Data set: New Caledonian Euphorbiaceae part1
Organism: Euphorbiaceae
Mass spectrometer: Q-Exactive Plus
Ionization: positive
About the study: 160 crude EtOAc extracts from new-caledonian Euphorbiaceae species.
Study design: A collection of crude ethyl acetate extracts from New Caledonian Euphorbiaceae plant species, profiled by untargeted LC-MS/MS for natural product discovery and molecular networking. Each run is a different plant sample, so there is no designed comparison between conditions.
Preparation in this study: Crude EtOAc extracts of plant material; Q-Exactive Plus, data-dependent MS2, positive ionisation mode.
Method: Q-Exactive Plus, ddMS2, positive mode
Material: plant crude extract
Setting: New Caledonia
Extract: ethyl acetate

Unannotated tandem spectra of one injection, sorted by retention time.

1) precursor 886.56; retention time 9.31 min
459.2166 6; 475.2104 10; 477.2263 5; 485.2343 23; 486.2034 6; 503.2448 36; 513.2294 5; 515.2451 32; 521.2605 11; 531.2399 100; 541.2241 9; 547.2340 10; 548.2413 9; 549.2502 25; 559.2346 52; 591.2609 33; 609.2710 13

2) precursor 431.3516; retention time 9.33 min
55.0549 8; 57.0705 40; 69.0705 21; 71.0861 25; 81.0704 10; 83.0860 16; 85.1016 13; 95.0858 10; 97.1015 12; 151.0752 33; 165.0546 15; 165.0911 11; 167.0701 100; 177.0906 8; 179.0701 8; 189.0908 10; 193.0857 13; 207.1016 14

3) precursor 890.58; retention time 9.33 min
486.2380 27; 487.2446 24; 503.2427 16; 504.2470 37; 505.2510 31; 515.2413 18; 516.2463 34; 517.2501 32; 531.2389 36; 532.2421 100; 533.2451 95; 534.2487 16; 550.2518 27; 551.2556 28; 560.2365 51; 561.2399 51; 592.2632 28; 593.2664 32

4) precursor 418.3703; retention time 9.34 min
150.0674 32; 151.0753 100; 152.0786 57; 153.0817 8; 177.0907 5; 178.0942 5; 191.1065 20; 192.1098 19; 193.1127 4

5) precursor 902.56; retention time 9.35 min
465.2292 14; 466.2378 9; 477.2725 7; 491.2034 11; 492.2065 8; 493.2630 16; 503.2455 92; 519.2401 12; 521.2559 45; 537.2507 83; 538.2582 100; 547.2343 29; 565.2454 92; 579.2614 7; 581.2775 10; 606.2476 8; 607.2562 17; 625.2662 9

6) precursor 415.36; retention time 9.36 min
57.0706 7; 71.0861 5; 149.0960 5; 150.0675 15; 151.0754 100; 152.0828 5; 177.0910 21; 191.1066 23; 205.1224 9

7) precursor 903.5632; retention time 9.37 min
465.2281 14; 466.2356 13; 491.2044 9; 492.2104 10; 493.2660 13; 503.2447 78; 504.2474 18; 521.2557 42; 522.2608 9; 537.2501 73; 538.2571 100; 539.2618 18; 547.2341 28; 548.2388 9; 565.2449 77; 566.2488 21; 607.2562 14; 625.2679 9

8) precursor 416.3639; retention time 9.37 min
57.0706 5; 150.0675 28; 151.0753 100; 152.0807 9; 177.0909 11; 191.1065 25; 205.1223 4; 416.3645 7

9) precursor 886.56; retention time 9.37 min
459.2165 7; 475.2104 10; 477.2254 5; 485.2337 23; 486.2039 5; 503.2444 34; 513.2286 5; 515.2444 33; 521.2595 11; 531.2393 100; 541.2235 9; 547.2330 8; 548.2408 8; 549.2498 24; 550.2571 4; 559.2339 54; 591.2601 34; 609.2704 13

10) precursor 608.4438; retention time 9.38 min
131.0494 49; 137.0599 66; 162.0677 58; 165.0913 81; 175.0756 48; 203.1069 40; 324.1363 35; 475.2115 34; 476.2162 32; 477.2264 35; 485.2347 43; 503.2453 68; 504.2522 25; 515.2457 41; 531.2399 100; 549.2492 29; 550.2588 35; 559.2344 54

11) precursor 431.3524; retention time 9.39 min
57.0707 32; 69.0706 16; 71.0862 26; 81.0704 11; 83.0861 13; 85.1018 15; 95.0861 11; 97.1018 9; 151.0755 31; 165.0546 15; 165.0913 20; 167.0704 100; 177.0917 8; 179.0706 9; 189.0912 10; 193.0862 15; 203.1066 8; 207.1018 13

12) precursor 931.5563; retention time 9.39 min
475.2053 10; 501.2311 23; 503.2487 31; 519.2413 17; 520.2504 9; 529.2238 14; 531.2397 31; 537.2457 8; 547.2351 100; 548.2382 21; 557.2214 14; 565.2467 15; 575.2296 44; 576.2311 8; 579.2596 8; 603.2258 12; 607.2573 39; 635.2499 30

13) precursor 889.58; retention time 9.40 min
485.2331 17; 486.2402 24; 503.2440 23; 504.2479 31; 515.2433 21; 516.2472 31; 531.2391 56; 532.2422 100; 533.2457 32; 549.2479 19; 550.2530 27; 551.2567 11; 559.2336 29; 560.2371 54; 561.2396 19; 591.2592 16; 592.2634 31; 593.2646 11

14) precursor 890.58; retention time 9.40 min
486.2380 30; 487.2455 23; 503.2433 18; 504.2478 36; 505.2507 31; 515.2420 21; 516.2464 35; 517.2504 30; 531.2390 36; 532.2421 100; 533.2452 94; 534.2487 19; 550.2520 28; 551.2563 28; 560.2369 52; 561.2399 52; 592.2633 31; 593.2662 34

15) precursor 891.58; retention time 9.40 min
486.2362 25; 487.2432 25; 504.2478 31; 505.2513 36; 506.2546 23; 516.2462 31; 517.2501 30; 518.2535 19; 532.2425 73; 533.2452 100; 534.2485 75; 551.2553 30; 552.2593 22; 560.2370 35; 561.2404 55; 562.2430 44; 593.2663 29; 594.2689 28

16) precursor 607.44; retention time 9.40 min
131.0491 77; 137.0597 100; 162.0675 35; 163.0753 38; 165.0909 36; 175.0753 72; 203.1066 22; 205.0859 12; 324.1356 25; 428.3634 13; 475.2093 22; 477.2276 13; 491.2031 13; 501.2296 11; 502.2350 10; 503.2446 63; 547.2342 50; 548.2380 17

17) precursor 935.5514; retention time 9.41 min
491.2042 49; 492.2148 23; 493.2237 23; 501.2327 19; 503.2400 21; 505.2290 14; 517.2272 17; 519.2427 57; 535.2427 20; 536.2461 16; 537.2158 20; 547.2363 15; 551.2289 24; 563.2318 26; 564.2376 27; 565.2463 100; 566.2496 22; 623.2523 38

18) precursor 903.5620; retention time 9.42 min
465.2278 12; 491.2001 18; 492.2064 20; 493.2571 15; 501.2319 14; 503.2461 81; 504.2501 22; 519.2397 28; 520.2451 14; 521.2560 42; 537.2512 86; 538.2574 98; 539.2631 13; 547.2343 36; 548.2408 13; 565.2449 100; 566.2485 29; 607.2558 29

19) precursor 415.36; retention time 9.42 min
57.0701 6; 71.0862 4; 150.0676 23; 151.0754 100; 152.0833 6; 177.0911 15; 191.1068 26; 205.1224 6

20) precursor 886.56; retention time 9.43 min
459.2182 7; 475.2121 11; 477.2270 5; 485.2356 23; 486.2050 5; 502.2384 4; 503.2464 38; 513.2307 5; 515.2463 33; 521.2620 12; 531.2413 100; 541.2255 9; 547.2357 12; 548.2430 9; 549.2518 24; 559.2361 54; 591.2625 33; 609.2726 12

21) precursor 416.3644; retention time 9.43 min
150.0681 32; 151.0759 100; 152.0823 9; 177.0917 9; 191.1074 26; 416.3659 9

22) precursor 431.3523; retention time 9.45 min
57.0706 41; 69.0704 20; 71.0861 32; 81.0703 12; 83.0861 16; 85.1016 18; 95.0859 14; 97.1017 13; 151.0752 32; 165.0548 14; 165.0909 52; 166.0940 13; 167.0702 100; 177.0904 10; 189.0910 11; 193.0859 16; 203.1063 10; 207.1016 16

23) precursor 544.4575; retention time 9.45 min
57.0706 100; 67.0548 12; 69.0704 4; 71.0861 31; 81.0704 19; 85.1016 20; 95.0859 25; 109.1014 22; 127.1118 60; 155.1429 21; 165.0908 7; 262.2535 5; 327.2527 4; 355.2845 9; 383.3151 8

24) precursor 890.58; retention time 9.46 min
486.2382 28; 487.2460 23; 503.2438 15; 504.2477 35; 505.2515 29; 515.2420 18; 516.2479 34; 517.2511 30; 531.2396 36; 532.2428 100; 533.2459 94; 534.2489 20; 550.2526 29; 551.2569 28; 560.2374 51; 561.2405 53; 592.2639 29; 593.2668 31

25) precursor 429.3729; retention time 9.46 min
57.0706 21; 69.0703 5; 71.0861 16; 81.0704 7; 83.0861 6; 85.1016 7; 95.0860 8; 149.0961 11; 163.1118 17; 164.0831 6; 165.0910 100; 166.0940 5; 175.1120 6; 177.0911 13; 191.1067 13; 205.1225 13; 219.1379 6; 414.1832 5

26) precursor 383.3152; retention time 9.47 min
57.0706 100; 67.0549 13; 71.0861 24; 81.0704 11; 83.0860 7; 85.1016 15; 95.0859 22; 109.1014 17; 127.1119 15

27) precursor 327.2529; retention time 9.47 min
57.0706 100; 67.0550 8; 109.1014 11; 127.1119 18

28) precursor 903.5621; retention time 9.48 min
64.0519 20; 491.2023 17; 492.2057 14; 493.2679 14; 503.2455 76; 504.2527 19; 519.2424 20; 520.2478 13; 521.2559 35; 537.2509 75; 538.2578 100; 539.2621 15; 547.2342 36; 548.2403 16; 565.2444 84; 566.2515 25; 607.2535 23; 625.2657 12

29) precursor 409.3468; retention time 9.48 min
55.0550 20; 57.0706 22; 69.0705 46; 81.0704 36; 83.0861 100; 95.0860 35; 97.1016 17; 107.0859 18; 109.1015 30; 121.1013 20; 123.1171 18; 133.1011 16; 135.1168 15; 137.1325 14; 149.1326 15; 189.1639 13; 191.1794 13; 409.3430 18

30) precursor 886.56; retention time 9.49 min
459.2173 7; 475.2102 11; 477.2254 4; 485.2344 23; 486.2046 5; 502.2365 4; 503.2450 39; 513.2293 5; 515.2450 31; 521.2612 11; 531.2399 100; 541.2240 8; 547.2342 13; 548.2411 10; 549.2503 26; 559.2347 52; 591.2608 34; 609.2709 13

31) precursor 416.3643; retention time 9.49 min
57.0707 6; 150.0677 36; 151.0755 100; 152.0821 10; 177.0912 10; 191.1069 25; 416.3648 9

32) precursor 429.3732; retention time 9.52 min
57.0706 20; 69.0704 4; 71.0861 15; 81.0704 5; 83.0860 4; 85.1017 9; 95.0858 6; 109.1015 5; 149.0961 11; 163.1116 17; 165.0910 100; 166.0945 5; 175.1115 6; 177.0910 15; 191.1067 14; 205.1223 14; 219.1381 6

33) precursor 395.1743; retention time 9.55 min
63.9750 9; 98.0968 100; 182.1540 19; 311.1172 49; 312.1198 4

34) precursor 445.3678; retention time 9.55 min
55.0550 27; 57.0706 92; 69.0705 100; 71.0861 60; 81.0705 42; 83.0861 72; 85.1016 40; 95.0861 47; 97.1017 55; 107.0860 28; 109.1014 34; 111.1171 30; 137.0598 69; 139.0755 89; 151.0755 46; 165.0907 30; 179.0703 27; 417.3728 28

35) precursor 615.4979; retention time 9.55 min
57.0706 34; 67.0550 65; 69.0706 55; 81.0704 84; 83.0861 38; 89.0602 33; 93.0702 51; 95.0860 100; 97.1017 30; 105.0704 40; 107.0858 52; 109.1016 59; 119.0858 46; 121.1016 53; 123.1170 35; 133.1015 37; 147.1169 30; 159.1174 32

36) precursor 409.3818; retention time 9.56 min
57.0704 12; 67.0548 10; 69.0703 21; 81.0702 81; 83.0858 27; 93.0700 12; 95.0857 100; 107.0855 24; 109.1011 50; 121.1011 23; 123.1166 27; 133.1008 10; 135.1165 23; 137.1321 81; 147.1164 14; 149.1320 22; 161.1322 13; 163.1476 11

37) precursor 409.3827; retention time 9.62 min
57.0706 14; 69.0704 32; 81.0703 64; 83.0860 27; 95.0858 100; 107.0857 28; 109.1013 54; 119.0858 16; 121.1012 32; 123.1168 36; 133.1011 14; 135.1166 27; 137.1323 73; 141.0545 17; 147.1167 17; 149.1323 26; 161.1326 16; 163.1481 13

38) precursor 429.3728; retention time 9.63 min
57.0706 17; 64.0093 7; 69.0706 5; 71.0862 14; 81.0704 6; 85.1017 8; 95.0860 6; 149.0961 11; 163.1117 15; 164.0831 8; 165.0910 100; 166.0944 4; 175.1118 6; 177.0910 13; 191.1065 12; 205.1222 14; 219.1382 5

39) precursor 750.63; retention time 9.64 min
69.0706 2; 81.0704 1; 95.0857 2; 109.1019 2; 149.1333 1; 201.0914 1; 288.0823 1; 409.3646 1; 465.3581 2; 489.1159 1; 750.6317 100

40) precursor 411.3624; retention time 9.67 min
57.0705 32; 69.0704 39; 71.0860 26; 81.0703 79; 83.0860 49; 85.1015 21; 95.0858 62; 97.0651 30; 107.0855 28; 109.1014 33; 121.1013 24; 123.1171 20; 135.1169 31; 149.1324 33; 161.0961 25; 163.1480 62; 175.1116 28; 411.3615 100

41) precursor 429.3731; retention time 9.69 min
57.0706 18; 71.0861 14; 81.0704 4; 85.1016 7; 95.0860 6; 149.0961 10; 163.1116 16; 164.0832 9; 165.0909 100; 166.0943 4; 175.1115 5; 177.0909 11; 191.1066 12; 205.1224 12; 219.1375 4

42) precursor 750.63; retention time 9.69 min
69.0701 1; 95.0859 1; 102.9762 1; 227.8797 1; 390.8297 1; 465.3573 1; 472.2445 1; 530.0529 1; 595.5151 1; 716.5275 1; 750.6305 100

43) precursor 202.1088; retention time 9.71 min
64.0579 8; 79.0296 5; 93.0453 6; 120.0558 16; 121.0642 5; 134.0711 4; 161.0822 100; 162.0872 4; 179.0927 6; 202.1090 16

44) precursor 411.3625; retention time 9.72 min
55.0550 26; 57.0706 15; 69.0705 37; 71.0861 9; 81.0704 13; 83.0860 100; 95.0859 5; 97.0652 46; 97.1016 10; 109.0651 33; 411.3624 10

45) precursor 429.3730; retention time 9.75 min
57.0706 17; 71.0861 14; 81.0704 6; 85.1017 7; 95.0859 6; 149.0960 9; 163.1116 14; 164.0832 10; 165.0910 100; 166.0943 4; 175.1119 5; 177.0910 12; 191.1067 13; 205.1223 13; 219.1383 5

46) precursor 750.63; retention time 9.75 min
69.0706 1; 78.0851 1; 81.0705 1; 83.0862 1; 85.0765 1; 85.1013 1; 95.0859 1; 107.0861 1; 121.1017 1; 135.1172 1; 523.3809 1; 572.4022 1; 740.5278 1; 750.6302 100

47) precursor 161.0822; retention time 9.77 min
64.0225 16; 67.0297 4; 68.0501 14; 79.0295 20; 80.0374 14; 93.0452 31; 95.0608 5; 96.0449 6; 105.0702 11; 107.0607 4; 119.0606 7; 119.0855 7; 120.0558 74; 121.0637 63; 133.0638 5; 134.0714 21; 138.0660 7; 161.0822 100

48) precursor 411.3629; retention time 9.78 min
55.0550 26; 57.0706 16; 64.0753 11; 69.0705 36; 71.0862 11; 81.0704 34; 83.0860 100; 93.0702 5; 95.0859 10; 97.0652 43; 97.1016 12; 107.0858 6; 109.0651 32; 109.1015 10; 121.1013 6; 135.1166 6; 163.1482 18; 411.3621 39

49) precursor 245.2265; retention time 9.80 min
69.0704 11; 81.0705 19; 93.0703 28; 95.0859 39; 107.0859 34; 109.1015 94; 121.1014 100; 123.1170 40; 133.1008 11; 135.1168 39; 137.1324 28; 147.1166 9; 149.1328 21; 161.1323 17; 163.1483 12; 175.1483 64; 189.1637 21; 245.2265 98

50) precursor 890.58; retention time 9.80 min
477.2196 37; 503.2438 41; 504.2486 87; 505.2524 72; 516.2474 37; 522.2640 39; 531.2403 36; 532.2432 97; 533.2467 89; 549.2487 45; 550.2537 100; 551.2574 98; 560.2380 47; 561.2408 55; 592.2645 53; 593.2673 62; 610.2745 70; 611.2779 78

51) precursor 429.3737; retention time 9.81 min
57.0707 15; 71.0862 12; 81.0705 5; 85.1018 7; 95.0861 5; 149.0962 9; 163.1119 15; 164.0835 13; 165.0913 100; 166.0946 5; 175.1123 6; 177.0912 12; 191.1069 11; 205.1227 14; 219.1380 5

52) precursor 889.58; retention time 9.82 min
476.2130 30; 503.2431 52; 504.2469 77; 516.2468 31; 522.2614 37; 531.2380 52; 532.2416 90; 533.2454 28; 549.2476 63; 550.2523 100; 551.2571 44; 559.2328 30; 560.2365 56; 591.2590 28; 592.2624 53; 609.2684 46; 610.2730 82; 611.2758 26

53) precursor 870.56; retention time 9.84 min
459.2170 17; 460.2238 7; 519.2377 9; 531.2385 7; 532.2448 5; 533.2542 100; 592.2672 35; 593.2751 96

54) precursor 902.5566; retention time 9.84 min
491.2025 49; 492.2102 28; 499.2146 31; 501.2343 34; 503.2419 37; 517.2271 29; 518.2341 23; 519.2424 83; 529.2253 53; 530.2298 26; 535.2413 23; 536.2441 20; 537.2570 29; 547.2361 29; 563.2299 27; 564.2370 30; 565.2472 100; 623.2510 21

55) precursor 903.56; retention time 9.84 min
491.2033 53; 492.2117 41; 501.2333 31; 503.2513 55; 504.2582 24; 518.2315 22; 519.2415 100; 520.2482 42; 530.2289 28; 531.2433 29; 537.2562 53; 538.2627 22; 547.2354 60; 548.2404 23; 564.2355 33; 565.2460 100; 566.2512 51; 607.2575 39

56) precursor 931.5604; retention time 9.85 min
491.2043 12; 501.2319 19; 503.2503 33; 519.2425 28; 531.2418 21; 537.2535 33; 547.2366 100; 548.2409 26; 557.2233 13; 565.2484 34; 566.2505 13; 575.2314 37; 579.2638 15; 593.2411 22; 607.2584 46; 608.2607 11; 625.2679 30; 635.2534 24

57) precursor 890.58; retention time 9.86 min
503.2432 41; 504.2477 83; 505.2518 76; 516.2479 35; 522.2628 39; 523.2642 36; 531.2396 35; 532.2426 89; 533.2455 88; 549.2479 48; 550.2524 100; 551.2567 96; 560.2373 52; 561.2408 54; 592.2637 51; 593.2661 55; 610.2737 75; 611.2771 85

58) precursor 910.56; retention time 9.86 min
511.2484 7; 533.2576 6; 537.2263 48; 538.2303 27; 540.2119 6; 543.2729 7; 555.2376 32; 556.2404 17; 571.2312 9; 572.2376 19; 573.2452 7; 581.2161 100; 582.2194 64; 587.2628 18; 588.2642 9; 613.2416 7; 631.2526 21; 632.2560 15

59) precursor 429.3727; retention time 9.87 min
57.0706 19; 69.0705 5; 71.0861 14; 81.0704 6; 85.1016 8; 95.0858 9; 109.1013 5; 149.0960 10; 163.1115 17; 164.0833 8; 165.0910 100; 166.0944 6; 175.1117 5; 177.0910 14; 191.1067 13; 205.1225 13; 219.1380 5

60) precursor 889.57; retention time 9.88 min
476.2140 30; 503.2433 54; 504.2476 83; 505.2514 25; 516.2473 33; 522.2623 39; 531.2390 52; 532.2421 88; 533.2458 28; 549.2480 66; 550.2528 100; 551.2576 45; 559.2336 33; 560.2365 55; 592.2634 55; 609.2693 42; 610.2737 79; 611.2764 27

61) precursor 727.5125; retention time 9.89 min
267.0839 7; 269.0990 18; 471.2714 100; 472.2767 11

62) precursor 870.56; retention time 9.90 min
459.2175 18; 460.2242 8; 492.2520 5; 519.2385 10; 531.2390 8; 532.2449 5; 533.2546 100; 592.2676 35; 593.2755 94

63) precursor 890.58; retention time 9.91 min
503.2442 40; 504.2481 84; 505.2521 71; 516.2487 35; 522.2631 41; 523.2656 34; 531.2402 36; 532.2431 91; 533.2465 90; 549.2478 44; 550.2529 100; 551.2574 99; 560.2376 56; 561.2409 61; 592.2642 48; 593.2668 63; 610.2742 72; 611.2775 81

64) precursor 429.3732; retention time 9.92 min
57.0706 18; 64.0515 6; 69.0705 5; 71.0861 13; 81.0704 6; 85.1018 6; 95.0859 7; 149.0961 11; 163.1117 14; 164.0833 9; 165.0911 100; 166.0944 5; 175.1118 6; 177.0912 12; 191.1067 11; 205.1225 13; 219.1389 5; 311.2937 5

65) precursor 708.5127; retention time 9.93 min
57.0707 5; 383.1416 11; 439.2042 51; 440.2079 12; 495.2670 100; 496.2703 26; 551.3300 13

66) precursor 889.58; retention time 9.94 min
476.2144 28; 503.2453 56; 504.2495 82; 516.2486 34; 522.2645 39; 531.2408 51; 532.2440 99; 533.2477 29; 549.2496 65; 550.2549 100; 551.2592 49; 559.2346 30; 560.2386 62; 591.2615 29; 592.2651 62; 609.2715 44; 610.2755 79; 611.2785 30

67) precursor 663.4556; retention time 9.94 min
57.0707 13; 327.0786 9; 383.1415 44; 384.1451 4; 439.2043 100; 440.2075 13; 495.2671 99; 496.2704 14

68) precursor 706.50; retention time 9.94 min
57.0708 5; 383.1415 13; 439.2044 55; 440.2089 6; 495.2671 100; 496.2706 14; 551.3304 11

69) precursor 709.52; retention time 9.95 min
57.0707 7; 383.1414 15; 384.1439 5; 439.2045 57; 440.2081 24; 495.2671 100; 496.2705 60; 497.2731 8; 551.3295 12; 552.3339 9

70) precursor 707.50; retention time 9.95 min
57.0707 6; 383.1418 13; 439.2043 52; 440.2080 12; 495.2672 100; 496.2706 25; 551.3298 12

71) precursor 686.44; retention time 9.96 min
57.0709 1; 95.0862 1; 686.4408 100

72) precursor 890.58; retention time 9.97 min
477.2189 36; 503.2438 37; 504.2473 85; 505.2510 67; 522.2629 37; 523.2645 35; 532.2424 93; 533.2454 89; 549.2476 40; 550.2524 100; 551.2567 100; 552.2620 39; 560.2375 53; 561.2398 58; 592.2636 49; 593.2660 63; 610.2736 74; 611.2766 81

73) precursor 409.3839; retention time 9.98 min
69.0706 24; 81.0705 60; 95.0861 100; 107.0860 34; 109.1016 69; 111.1172 23; 121.1015 39; 123.1171 49; 133.1015 17; 135.1170 42; 137.1327 69; 147.1170 22; 149.1327 50; 161.1326 27; 163.1482 31; 175.1485 16; 177.1640 18; 271.2422 24

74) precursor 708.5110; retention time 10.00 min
57.0705 6; 383.1393 11; 439.2025 50; 440.2057 10; 479.3498 5; 495.2650 100; 496.2686 21; 551.3281 13
